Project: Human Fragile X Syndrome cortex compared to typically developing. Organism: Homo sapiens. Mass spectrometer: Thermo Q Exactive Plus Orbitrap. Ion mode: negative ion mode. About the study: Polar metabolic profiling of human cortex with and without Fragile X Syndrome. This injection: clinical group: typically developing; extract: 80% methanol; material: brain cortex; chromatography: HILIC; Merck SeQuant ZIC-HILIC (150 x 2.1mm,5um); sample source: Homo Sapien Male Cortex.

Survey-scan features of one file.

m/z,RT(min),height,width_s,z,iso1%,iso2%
190.035,6.14,1.1e5,32,-,-,-
130.040,6.14,8.8e4,10,-,-,-
131.035,6.14,8.5e4,9,-,-,-
104.034,6.14,6.4e4,23,-,-,-
367.136,6.14,6.2e4,14,-,-,-
175.062,6.14,6.1e4,9,-,-,-
122.035,6.14,5.8e4,9,-,-,-
273.078,6.14,4.6e4,12,-,-,-
138.019,6.14,4.5e4,50,-,-,-
274.074,6.16,1.5e5,14,-,-,-
225.024,6.16,6.7e4,16,-,-,-
137.035,6.16,6.1e4,23,-,-,-
214.015,6.16,6.0e4,13,-,-,-
219.068,6.16,5.8e4,19,-,-,-
325.152,6.16,4.5e4,39,-,-,-
107.043,6.16,4.3e4,9,-,-,-
247.063,6.17,2.3e5,3,-,-,-
246.067,6.17,5.3e4,4,-,-,-
119.034,6.19,3.7e5,46,-,-,-
124.994,6.19,1.3e5,9,-,-,-
249.079,6.19,7.9e4,13,-,-,-
292.167,6.19,4.3e4,21,-,-,-
382.093,6.21,6.3e4,13,-,-,-
145.086,6.21,4.6e4,23,-,-,-
81.044,6.21,4.6e4,30,-,-,-
242.078,6.24,1.9e5,20,-,-,-
101.023,6.24,1.7e5,22,-,-,-
340.014,6.24,8.6e4,15,1,8,7
113.054,6.24,7.3e4,50,-,-,-
125.035,6.24,6.5e4,9,-,-,-
124.945,6.24,5.4e4,9,-,-,-
78.966,6.24,5.0e4,16,-,-,-
153.091,6.24,4.7e4,46,-,-,-
96.044,6.24,4.5e4,36,-,-,-
346.082,6.26,4.2e5,18,1,9,5
121.049,6.26,3.9e5,17,-,-,-
317.019,6.26,3.4e5,19,-,-,-
125.990,6.26,2.4e5,10,-,-,-
124.985,6.26,2.0e5,10,-,-,-
124.983,6.26,8.4e4,6,-,-,-
96.976,6.26,5.8e4,9,-,-,-
148.062,6.26,5.6e4,19,-,-,-
125.004,6.26,4.5e4,9,-,-,-
88.039,6.28,3.0e5,27,-,-,-
143.107,6.28,2.6e5,100,-,-,-
124.975,6.28,8.2e4,7,-,-,-
77.968,6.28,7.2e4,126,-,-,-
150.055,6.28,6.0e4,42,-,-,-
130.050,6.28,5.1e4,53,-,-,-
272.972,6.31,3.7e5,13,-,-,-
185.021,6.31,2.8e5,32,-,-,-
126.904,6.31,1.3e5,24,-,-,-
122.975,6.31,1.1e5,20,-,-,-
154.086,6.31,7.1e4,99,-,-,-
113.023,6.31,6.7e4,36,-,-,-
370.065,6.31,6.5e4,12,-,-,-
315.003,6.31,4.5e4,12,-,-,-
103.039,6.33,2.0e5,70,-,-,-
315.040,6.33,4.8e4,12,-,-,-
174.016,6.36,7.6e4,23,-,-,-
265.044,6.36,7.0e4,17,-,-,-
146.972,6.36,6.3e4,17,-,-,-
391.043,6.36,5.6e4,7,-,-,-
96.976,6.36,5.5e4,7,-,-,-
336.079,6.36,5.4e4,19,-,-,-
144.957,6.36,4.8e4,16,-,-,-
376.934,6.36,4.7e4,17,-,-,-
439.936,6.36,4.5e4,13,-,-,-
107.035,6.38,3.6e5,7,-,-,-
369.061,6.38,3.5e5,14,-,-,-
124.985,6.38,2.1e5,10,-,-,-
124.999,6.38,8.9e4,7,-,-,-
130.040,6.38,8.4e4,7,-,-,-
118.040,6.38,8.0e4,7,-,-,-
89.029,6.38,7.0e4,24,-,-,-
124.980,6.38,6.8e4,17,-,-,-
134.035,6.38,6.4e4,10,-,-,-
105.045,6.38,5.8e4,9,-,-,-
136.051,6.38,4.8e4,9,-,-,-
81.952,6.38,4.8e4,10,-,-,-
124.995,6.40,2.1e5,16,-,-,-
127.075,6.40,5.5e4,47,-,-,-
247.063,6.41,7.8e4,6,-,-,-
117.074,6.43,4.3e5,7,-,-,-
124.986,6.43,1.9e5,10,-,-,-
243.992,6.43,8.5e4,17,-,-,-
124.997,6.43,7.3e4,10,-,-,-
164.064,6.43,5.9e4,22,-,-,-
476.183,6.43,4.3e4,16,-,-,-
145.061,6.45,4.2e5,19,-,-,-
108.019,6.45,3.0e5,7,-,-,-
95.979,6.45,1.5e5,128,-,-,-
158.045,6.45,1.3e5,23,-,-,-
117.054,6.45,7.1e4,43,-,-,-
146.081,6.45,6.9e4,20,-,-,-
268.131,6.45,6.8e4,32,-,-,-
299.007,6.45,4.5e4,10,-,-,-
93.016,6.45,4.4e4,20,-,-,-
249.007,6.46,4.2e4,17,-,-,-
131.045,6.48,1.2e5,7,-,-,-
359.077,6.48,8.7e4,15,-,-,-
155.045,6.48,7.8e4,30,-,-,-
127.050,6.48,7.3e4,13,-,-,-
186.096,6.48,6.0e4,26,-,-,-
125.005,6.48,4.6e4,6,-,-,-
165.076,6.50,4.4e5,16,1,7,-
153.029,6.50,4.2e5,22,1,8,-
326.088,6.50,1.8e5,18,1,16,-
151.018,6.50,1.5e5,11,-,-,-
286.189,6.50,1.3e5,23,-,-,-
233.078,6.52,2.7e5,16,1,9,-
151.084,6.52,4.9e4,16,-,-,-
363.105,6.52,4.8e4,20,-,-,-
284.063,6.52,4.6e4,20,-,-,-
167.057,6.52,4.5e4,46,-,-,-
188.981,6.52,4.5e4,19,-,-,-
785.153,6.52,4.4e4,14,-,-,-
164.115,6.52,4.3e4,36,-,-,-
110.023,6.52,4.2e4,16,-,-,-
417.078,6.53,4.9e4,14,1,14,-
226.996,6.55,2.1e5,51,-,-,-
116.066,6.55,1.3e5,10,-,-,-
118.075,6.55,9.1e4,17,-,-,-
116.083,6.55,6.5e4,10,-,-,-
294.118,6.55,4.9e4,17,-,-,-
397.065,6.55,4.8e4,13,-,-,-
294.110,6.55,7.8e4,33,-,-,-
213.000,6.57,5.9e4,19,-,-,-
236.060,6.57,5.4e4,13,-,-,-
141.091,6.57,5.4e4,53,-,-,-
345.057,6.57,5.3e4,10,-,-,-
381.116,6.57,5.2e4,17,-,-,-
247.051,6.57,4.6e5,17,1,10,-
215.103,6.59,4.2e5,26,1,14,-
157.086,6.59,1.1e5,189,-,-,-
784.151,6.59,1.0e5,33,-,-,-
148.043,6.59,9.0e4,47,-,-,-
151.014,6.59,8.5e4,10,-,-,-
273.109,6.59,7.8e4,13,1,11,-
228.993,6.59,7.6e4,15,-,-,-
151.038,6.59,7.3e4,17,-,-,-
117.068,6.59,7.0e4,19,-,-,-
131.070,6.59,5.2e4,19,-,-,-
347.024,6.59,5.0e4,13,-,-,-
133.015,6.59,4.3e4,14,-,-,-
123.055,6.59,4.2e4,16,-,-,-
391.572,6.59,4.1e4,27,-,-,-
173.008,6.62,4.7e5,39,-,-,-
258.182,6.62,4.2e5,24,1,15,-
293.115,6.62,3.0e5,37,-,-,-
151.019,6.62,2.9e5,11,-,-,-
143.107,6.62,2.3e5,6,-,-,-
170.996,6.62,2.3e5,69,-,-,-
173.056,6.62,2.2e5,19,-,-,-
344.067,6.62,2.0e5,17,-,-,-
89.020,6.62,1.5e5,4,-,-,-
151.033,6.62,1.5e5,17,-,-,-
199.170,6.62,1.4e5,148,-,-,-
207.044,6.62,1.2e5,17,-,-,-
303.060,6.62,5.4e4,17,-,-,-
226.102,6.62,5.0e4,19,-,-,-
290.100,6.62,5.0e4,10,-,-,-
139.006,6.62,4.5e4,27,-,-,-
249.055,6.64,3.4e5,16,1,12,-
122.052,6.64,9.1e4,31,-,-,-
308.099,6.64,8.2e4,17,-,-,-
89.014,6.64,6.0e4,14,-,-,-
341.122,6.64,6.0e4,23,-,-,-
116.057,6.64,5.2e4,11,-,-,-
189.131,6.64,4.2e4,29,-,-,-
225.099,6.67,3.4e5,26,-,-,-
325.042,6.67,2.8e5,14,-,-,-
89.020,6.67,1.3e5,11,-,-,-
327.012,6.67,7.7e4,14,-,-,-
401.089,6.67,6.8e4,11,-,-,-
185.056,6.67,6.5e4,31,-,-,-
477.218,6.67,5.3e4,20,-,-,-
419.131,6.67,5.0e4,22,-,-,-
159.029,6.67,5.0e4,14,-,-,-
103.998,6.67,4.4e4,9,-,-,-
232.082,6.67,1.1e5,16,-,-,-
305.029,6.69,2.5e5,15,1,8,-
345.023,6.69,9.1e4,16,-,-,-
154.061,6.69,5.8e4,16,-,-,-
214.021,6.69,4.5e4,20,-,-,-
399.189,6.69,4.3e4,42,-,-,-
294.993,6.69,8.2e4,28,-,-,-
456.100,6.69,4.6e4,16,-,-,-
151.019,6.71,3.2e5,16,-,-,-
78.958,6.71,1.2e5,21,-,-,-
151.044,6.71,8.9e4,7,-,-,-
371.132,6.71,7.4e4,22,-,-,-
374.087,6.72,7.1e4,16,-,-,-
220.102,6.74,3.2e5,29,-,-,-
397.148,6.74,8.0e4,19,-,-,-
356.147,6.74,7.8e4,28,1,20,-
372.971,6.74,5.5e4,23,-,-,-
463.203,6.74,4.9e4,21,-,-,-
116.927,6.74,4.8e4,26,-,-,-
185.118,6.74,4.8e4,111,-,-,-
105.018,6.76,4.8e5,6,-,-,-
191.019,6.76,4.2e5,93,-,-,-
115.058,6.76,3.3e5,9,-,-,-
399.118,6.76,9.5e4,14,-,-,-
151.085,6.76,4.9e4,10,-,-,-
262.092,6.77,5.4e4,22,-,-,-
280.102,6.79,1.2e5,26,-,-,-
327.106,6.79,7.7e4,15,-,-,-
413.179,6.79,6.1e4,26,-,-,-
931.497,6.79,5.3e4,11,-,-,-
248.071,6.79,4.1e4,25,-,-,-
213.078,6.81,5.5e4,67,-,-,-
132.065,6.81,5.3e4,19,-,-,-
261.088,6.83,3.3e5,25,-,-,-
491.235,6.83,5.4e4,24,-,-,-
192.022,6.83,5.2e4,11,-,-,-
411.126,6.83,4.4e4,26,-,-,-
183.113,6.86,1.7e5,24,-,-,-
113.034,6.86,1.2e5,40,-,-,-
354.083,6.86,9.0e4,17,1,16,-
152.001,6.86,8.3e4,16,-,-,-
181.060,6.86,5.4e4,16,-,-,-
470.153,6.86,4.5e4,17,-,-,-
368.067,6.86,1.1e5,11,-,-,-
187.108,6.88,2.5e5,19,-,-,-
267.098,6.88,1.2e5,77,-,-,-
256.113,6.88,1.1e5,30,-,-,-
210.077,6.88,9.8e4,20,-,-,-
329.147,6.88,6.4e4,30,-,-,-
272.125,6.88,6.3e4,34,-,-,-
150.066,6.88,6.1e4,6,-,-,-
157.061,6.88,5.6e4,11,-,-,-
105.045,6.88,5.3e4,6,-,-,-
126.030,6.88,5.0e4,13,-,-,-
123.055,6.88,4.6e4,36,-,-,-
198.954,6.88,4.5e4,39,-,-,-
360.178,6.88,4.3e4,29,-,-,-
215.032,6.90,1.8e5,19,-,-,-
186.076,6.90,1.6e5,19,-,-,-
140.071,6.90,1.3e5,37,-,-,-
83.024,6.90,1.2e5,17,-,-,-
96.976,6.90,9.9e4,146,-,-,-
300.040,6.90,8.2e4,27,-,-,-
220.046,6.90,6.2e4,20,-,-,-
130.050,6.90,4.9e4,30,-,-,-
304.981,6.90,4.7e4,16,-,-,-
406.902,6.90,4.4e4,21,-,-,-
167.057,6.90,4.2e4,21,-,-,-
112.987,6.90,4.2e4,6,-,-,-
485.141,6.90,4.2e4,14,-,-,-
285.073,6.91,2.8e5,15,1,13,-
316.151,6.91,1.5e5,46,1,19,-
349.089,6.91,8.3e4,20,-,-,-
276.120,6.91,7.6e4,24,-,-,-
142.998,6.93,3.0e5,20,-,-,-
87.007,6.93,2.6e5,34,-,-,-
291.121,6.93,1.7e5,14,1,21,-
241.119,6.93,1.4e5,23,-,-,-
405.105,6.93,1.0e5,17,-,-,-
403.184,6.93,7.9e4,27,-,-,-
101.071,6.93,7.5e4,19,-,-,-
168.077,6.93,7.1e4,11,-,-,-
453.211,6.93,6.8e4,23,-,-,-
366.152,6.93,5.7e4,13,-,-,-
317.099,6.93,5.7e4,15,-,-,-
153.091,6.93,5.0e4,9,-,-,-
253.019,6.93,4.3e4,16,-,-,-
417.199,6.93,4.2e4,40,-,-,-
359.157,6.93,1.1e5,40,1,15,-
402.160,6.93,1.0e5,15,-,-,-
379.153,6.93,7.5e4,13,-,-,-
302.136,6.95,3.3e5,24,-,-,-
391.155,6.95,1.8e5,14,1,16,-
180.072,6.95,1.4e5,14,-,-,-
201.124,6.95,1.2e5,30,-,-,-
283.030,6.95,8.4e4,15,-,-,-
205.090,6.95,8.3e4,14,-,-,-
146.064,6.95,7.3e4,21,-,-,-
261.135,6.95,7.1e4,22,-,-,-
279.066,6.95,6.8e4,36,-,-,-
232.924,6.95,6.3e4,12,-,-,-
387.189,6.95,6.2e4,19,-,-,-
345.142,6.95,5.8e4,19,-,-,-
136.076,6.95,5.5e4,13,-,-,-
171.066,6.95,5.4e4,21,-,-,-
427.195,6.95,4.7e4,13,-,-,-
127.075,6.95,4.7e4,7,-,-,-
350.090,6.95,4.5e4,20,-,-,-
260.127,6.95,4.3e4,23,-,-,-
346.162,6.96,8.9e4,41,-,-,-
586.177,6.96,8.8e4,16,-,-,-
237.024,6.96,7.2e4,14,-,-,-
339.167,6.96,6.1e4,17,-,-,-
202.048,6.98,4.6e5,23,-,-,-
354.032,6.98,3.6e5,13,-,-,-
303.131,6.98,1.2e5,23,-,-,-
89.020,6.98,1.2e5,10,-,-,-
564.184,6.98,9.8e4,10,1,41,22
215.140,6.98,8.7e4,27,-,-,-
107.049,6.98,7.0e4,30,-,-,-
247.119,6.98,6.6e4,26,-,-,-
212.086,6.98,5.7e4,14,-,-,-
207.996,6.98,5.6e4,16,-,-,-
350.078,6.98,4.6e4,17,-,-,-
333.012,7.00,4.6e5,14,1,13,-
163.039,7.00,3.6e5,19,-,-,-
208.993,7.00,2.1e5,17,-,-,-
219.031,7.00,1.2e5,19,-,-,-
286.970,7.00,1.1e5,14,-,-,-
446.098,7.00,9.3e4,17,1,22,-
470.201,7.00,8.1e4,17,1,23,-
367.099,7.00,7.9e4,17,-,-,-
218.022,7.00,7.8e4,21,-,-,-
299.136,7.00,7.1e4,16,-,-,-
198.088,7.00,6.1e4,13,-,-,-
931.495,7.00,4.7e4,7,-,-,-
87.055,7.00,4.7e4,30,-,-,-
332.147,7.00,1.9e5,26,-,-,-
338.115,7.00,1.9e5,20,-,-,-
332.016,7.00,1.2e5,15,-,-,-
308.104,7.00,9.3e4,13,-,-,-
410.990,7.00,5.3e4,15,-,-,-
460.205,7.00,4.9e4,22,-,-,-
486.233,7.00,4.5e4,19,-,-,-
493.067,7.00,4.5e4,13,-,-,-
309.100,7.02,3.9e5,13,1,12,-
399.097,7.02,2.3e5,13,1,20,6
332.135,7.02,2.3e5,13,-,-,-
255.035,7.02,2.2e5,17,-,-,-
119.049,7.02,1.9e5,19,-,-,-
365.137,7.02,1.8e5,11,-,-,-
351.074,7.02,1.8e5,17,1,15,-
373.173,7.02,1.3e5,29,1,11,-
154.946,7.02,1.0e5,70,-,-,-
237.088,7.02,8.9e4,17,-,-,-
378.128,7.02,8.8e4,13,-,-,-
349.038,7.02,6.8e4,17,-,-,-
335.127,7.02,6.8e4,11,-,-,-
254.039,7.02,6.7e4,16,-,-,-
263.058,7.02,6.7e4,15,-,-,-
544.228,7.02,6.6e4,13,-,-,-
380.137,7.02,6.5e4,16,1,22,-
196.028,7.02,6.1e4,19,-,-,-
315.131,7.02,5.7e4,27,-,-,-
355.034,7.02,5.4e4,14,-,-,-
372.141,7.02,5.3e4,10,-,-,-
212.059,7.02,4.5e4,16,-,-,-
421.079,7.02,4.2e4,16,-,-,-
228.099,7.03,2.2e5,16,1,11,-
443.122,7.03,7.5e4,10,-,-,-
222.044,7.05,3.1e5,17,-,-,-
177.040,7.05,1.9e5,27,-,-,-
71.012,7.05,1.5e5,42,-,-,-
500.212,7.05,1.5e5,16,-,-,-
119.034,7.05,8.9e4,27,-,-,-
131.034,7.05,8.7e4,19,-,-,-
249.079,7.05,7.9e4,19,-,-,-
84.044,7.05,7.5e4,21,-,-,-
180.077,7.05,7.1e4,13,-,-,-
203.051,7.05,6.1e4,20,-,-,-
389.168,7.05,5.4e4,30,-,-,-
199.108,7.05,5.3e4,11,-,-,-
88.996,7.05,4.3e4,33,-,-,-
89.014,7.05,4.3e4,10,-,-,-
282.121,7.05,2.5e5,22,1,14,-
369.099,7.05,1.1e5,17,1,17,-
251.115,7.05,7.4e4,20,-,-,-
101.023,7.07,3.7e5,19,-,-,-
341.172,7.07,2.9e5,14,1,16,-
242.115,7.07,2.9e5,28,1,11,-
543.169,7.07,1.0e5,13,-,-,-
89.027,7.07,9.9e4,7,-,-,-
146.024,7.07,8.9e4,105,-,-,-
245.125,7.07,7.9e4,19,-,-,-
430.194,7.07,6.3e4,29,-,-,-
275.136,7.07,5.9e4,36,-,-,-
193.017,7.07,5.8e4,19,-,-,-
285.121,7.07,4.8e4,21,-,-,-
337.095,7.07,4.7e4,23,-,-,-
364.141,7.07,4.5e4,13,-,-,-
443.135,7.07,4.3e4,16,-,-,-
369.121,7.10,1.4e5,11,1,19,-
258.110,7.10,1.0e5,19,-,-,-
162.040,7.10,7.4e4,20,-,-,-
177.057,7.10,7.4e4,19,-,-,-
364.119,7.10,7.1e4,22,-,-,-
146.081,7.10,5.6e4,20,-,-,-
334.054,7.10,5.3e4,26,-,-,-
557.234,7.10,5.0e4,23,-,-,-
232.028,7.10,4.2e4,33,-,-,-
396.162,7.10,2.1e5,20,1,16,-
292.085,7.10,2.0e5,13,-,-,-
75.007,7.12,2.7e5,9,-,-,-
143.107,7.12,2.2e5,44,-,-,-
249.042,7.12,1.1e5,12,-,-,-
291.089,7.12,4.8e4,13,-,-,-
373.209,7.12,4.6e4,33,-,-,-
356.158,7.12,4.1e4,27,-,-,-
190.071,7.14,8.0e4,23,-,-,-
177.033,7.14,6.0e4,29,-,-,-
